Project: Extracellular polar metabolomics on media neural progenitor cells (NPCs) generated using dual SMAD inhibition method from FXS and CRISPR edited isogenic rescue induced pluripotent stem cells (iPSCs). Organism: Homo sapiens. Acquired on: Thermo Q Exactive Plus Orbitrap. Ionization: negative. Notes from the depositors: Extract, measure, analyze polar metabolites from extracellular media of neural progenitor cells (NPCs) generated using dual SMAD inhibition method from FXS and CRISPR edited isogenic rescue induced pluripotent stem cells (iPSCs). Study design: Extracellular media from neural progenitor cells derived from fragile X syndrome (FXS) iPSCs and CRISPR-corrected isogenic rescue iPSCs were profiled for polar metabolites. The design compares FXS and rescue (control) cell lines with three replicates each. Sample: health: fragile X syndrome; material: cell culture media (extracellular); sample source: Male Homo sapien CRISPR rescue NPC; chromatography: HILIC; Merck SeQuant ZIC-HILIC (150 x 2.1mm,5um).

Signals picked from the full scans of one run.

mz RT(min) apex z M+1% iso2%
329.097 8.04 6.8e4 - - -
221.060 8.04 6.0e4 - - -
444.087 8.04 1.8e5 - - -
490.978 8.04 1.6e5 1 25 -
360.011 8.06 2.6e5 - - -
188.075 8.06 2.0e5 - - -
180.033 8.06 1.7e5 - - -
563.129 8.06 1.3e5 - - -
146.024 8.06 1.1e5 - - -
427.072 8.06 1.0e5 - - -
170.081 8.06 1.0e5 - - -
335.095 8.06 9.4e4 - - -
523.060 8.06 8.4e4 - - -
294.029 8.06 7.0e4 - - -
267.072 8.06 7.0e4 - - -
326.188 8.07 1.7e5 - - -
370.113 8.07 1.0e5 - - -
535.157 8.07 5.8e4 - - -
291.200 8.07 5.7e4 - - -
463.070 8.07 5.7e4 - - -
445.083 8.09 7.0e5 1 18 -
121.040 8.09 5.9e5 - - -
145.042 8.09 3.0e5 - - -
133.051 8.09 2.8e5 - - -
180.087 8.09 2.7e5 - - -
116.034 8.09 2.3e5 - - -
144.037 8.09 2.3e5 - - -
475.166 8.09 2.3e5 1 16 -
166.017 8.09 2.0e5 - - -
385.116 8.09 1.6e5 1 16 -
177.040 8.09 1.3e5 - - -
231.088 8.09 5.9e4 - - -
263.125 8.09 1.9e5 - - -
170.045 8.11 7.0e5 - - -
91.029 8.11 5.8e5 - - -
78.966 8.11 5.3e5 - - -
151.050 8.11 3.2e5 - - -
94.976 8.11 3.0e5 - - -
308.099 8.11 3.0e5 - - -
94.983 8.11 2.5e5 - - -
